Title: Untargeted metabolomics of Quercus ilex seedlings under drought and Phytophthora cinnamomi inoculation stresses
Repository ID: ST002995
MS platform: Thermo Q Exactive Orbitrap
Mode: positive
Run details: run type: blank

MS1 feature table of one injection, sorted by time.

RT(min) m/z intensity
11.09 268.2711 2.5e5
11.09 243.1060 2.1e5
11.10 217.0680 4.6e5
11.10 338.3411 4.5e5
11.10 267.1926 3.5e5
11.10 360.3233 3.4e5
11.10 361.2342 3.1e5
11.10 489.2635 2.9e5
11.10 139.0633 2.4e5
11.10 244.9007 2.4e5
11.10 143.0676 3.8e5
11.10 391.2271 3.8e5
11.10 278.8928 2.6e5
11.10 321.2395 2.2e5
11.11 407.3125 3.7e5
11.11 141.0908 2.8e5
11.11 273.1668 1.4e6
11.11 257.1354 3.1e5
11.11 525.3750 3.0e5
11.11 218.9938 2.6e5
11.12 508.8559 3.3e5
11.12 76.0755 2.9e5
11.12 317.2446 5.7e5
11.12 675.5999 5.0e5
11.12 133.0392 3.5e5
11.12 367.2810 2.6e5
11.13 116.9818 1.2e6
11.13 321.2760 3.6e5
11.13 139.9876 3.4e5
11.13 115.0363 2.7e5
11.13 203.0523 2.5e5
11.13 100.1118 2.5e5
11.13 174.0814 3.6e5
11.13 200.9733 2.6e5
11.14 138.0547 3.3e5
11.14 318.1178 3.1e5
11.14 329.1930 3.1e5
11.14 144.1379 2.5e5
11.14 427.2812 3.3e5
11.14 197.0059 2.8e5
11.14 131.9501 2.8e5
11.14 230.9346 2.6e5
11.14 293.9342 2.5e5
11.15 397.3283 5.7e5
11.15 104.1067 3.4e5
11.15 197.1144 3.2e5
11.15 130.0173 2.6e5
11.15 353.3020 5.8e5
11.15 520.5806 4.1e5
11.15 246.9887 3.5e5
11.15 167.9878 3.3e5
11.15 225.9992 3.2e5
11.15 71.9880 2.6e5
11.16 133.0392 3.8e5
11.16 269.2083 3.1e5
11.16 383.2033 3.1e5
11.16 235.0095 2.9e5
11.16 106.9993 2.6e5
11.16 657.5649 5.0e5
11.17 508.5806 1.7e6
11.17 434.3230 5.0e5
11.17 241.1769 3.5e5
11.17 346.9569 3.2e5
11.17 301.1229 2.4e5
11.17 193.1308 3.8e5
11.17 237.0739 3.6e5
11.17 217.0831 3.5e5
11.17 140.9954 2.9e5
11.17 181.0003 2.8e5
11.17 272.1850 2.7e5
11.17 554.4617 2.5e5
11.17 238.9068 2.3e5
11.18 210.0064 3.2e5
11.18 634.8747 3.2e5
11.18 285.1669 2.7e5
11.18 127.0387 2.7e5
11.19 267.2678 1.2e6
11.19 112.0755 3.9e5
11.19 267.1927 2.9e5
11.19 207.0987 2.7e5
11.19 411.3437 8.6e5
11.19 324.3253 7.8e5
11.19 346.3074 5.1e5
11.19 622.8409 3.5e5
11.19 136.0040 3.1e5
11.20 159.9688 3.9e5
11.20 164.9903 3.3e5
11.20 591.2707 3.0e5
11.20 321.2759 3.0e5
11.20 223.1300 2.9e5
11.20 123.0995 2.5e5
11.20 71.9880 2.9e5
11.21 640.5865 6.0e5
11.21 133.0393 3.8e5
11.21 167.0667 2.5e5
11.21 217.0742 3.5e5
11.21 213.0729 2.9e5
11.21 230.9347 2.8e5
11.21 394.3002 2.5e5
11.21 156.0264 2.5e5
11.22 450.3549 5.5e5
11.22 164.0011 3.1e5
11.22 104.0097 2.8e5
11.22 385.2916 3.5e5
11.22 140.9614 3.3e5
11.23 315.1773 3.9e5
11.23 167.9823 3.1e5
11.23 289.9247 3.1e5
11.23 389.2504 2.9e5
11.23 241.1041 2.8e5
11.23 225.9558 2.7e5
11.23 429.3180 2.6e5
11.24 72.0806 2.8e5
11.24 215.0999 2.7e5
11.24 301.1229 2.3e5
11.24 249.1836 2.7e5
11.24 246.9887 2.6e5
11.24 150.0178 2.3e5
11.25 334.3074 1.1e6
11.25 346.9567 3.0e5
11.25 158.9973 2.9e5
11.25 367.2813 2.4e5
11.25 312.3255 8.9e5
11.25 241.1770 3.1e5
11.25 127.0388 2.3e5
11.26 112.0755 5.0e5
11.26 369.2305 1.6e6
11.26 323.2250 6.8e5
11.26 423.3225 5.1e5
11.26 391.2125 4.7e5
11.26 133.0392 4.1e5
11.26 434.2681 3.7e5
11.26 153.9481 2.8e5
11.27 355.2514 1.9e6
11.27 371.2237 7.7e5
11.27 401.2570 4.9e5
11.27 227.0885 3.9e5
11.27 258.9265 2.6e5
11.28 150.0264 3.0e5
11.28 186.1178 2.9e5
11.28 155.0008 2.9e5
11.29 367.3176 7.0e5
11.29 457.2706 1.9e6
11.29 478.3881 1.0e6
11.29 548.6118 6.5e5
11.29 454.4246 5.8e5
11.29 598.6273 5.4e5
11.29 150.1275 3.8e5
11.29 164.9901 3.5e5
11.29 127.0475 3.4e5
11.29 131.9501 3.1e5
11.29 197.0060 3.1e5
11.29 167.9878 3.1e5
11.29 267.1927 3.0e5
11.29 509.2841 2.8e5
11.29 242.9250 2.8e5
11.30 536.6118 1.6e6
11.30 123.0995 3.1e5
11.31 376.2970 6.1e5
11.31 128.1431 3.2e5
11.31 457.3130 3.9e5
11.31 251.1249 3.5e5
11.31 389.2504 3.4e5
11.31 210.0064 3.0e5
11.32 331.2084 6.0e5
11.32 90.0911 3.8e5
11.32 174.0815 3.7e5
11.32 315.1773 3.6e5
11.32 719.4480 3.2e5
11.32 479.2608 2.9e5
11.32 156.0263 2.8e5
11.32 668.6173 5.4e5
11.32 503.2670 4.3e5
11.32 249.1831 2.8e5
11.33 369.1279 3.9e5
11.33 120.1016 3.6e5
11.33 96.0417 3.4e5
11.33 193.1308 3.3e5
11.33 492.4038 3.1e5
11.33 138.0664 2.9e5
11.33 220.8906 2.5e5
11.34 133.0395 4.2e5
11.34 85.9628 3.1e5
11.34 298.9149 3.3e5
11.34 269.2083 3.2e5
11.34 203.0522 2.6e5
11.35 409.3282 6.1e5
11.35 167.0676 3.5e5
11.35 104.1067 3.2e5
11.35 201.0062 5.1e5
11.35 340.9313 3.9e5
11.35 158.9974 3.1e5
11.35 214.9881 2.8e5
11.35 140.9954 2.7e5
11.36 433.3303 4.6e5
11.36 235.0096 3.8e5
11.36 302.9361 3.0e5
11.36 150.0082 2.9e5
11.36 138.0547 2.7e5
11.36 243.1200 2.6e5
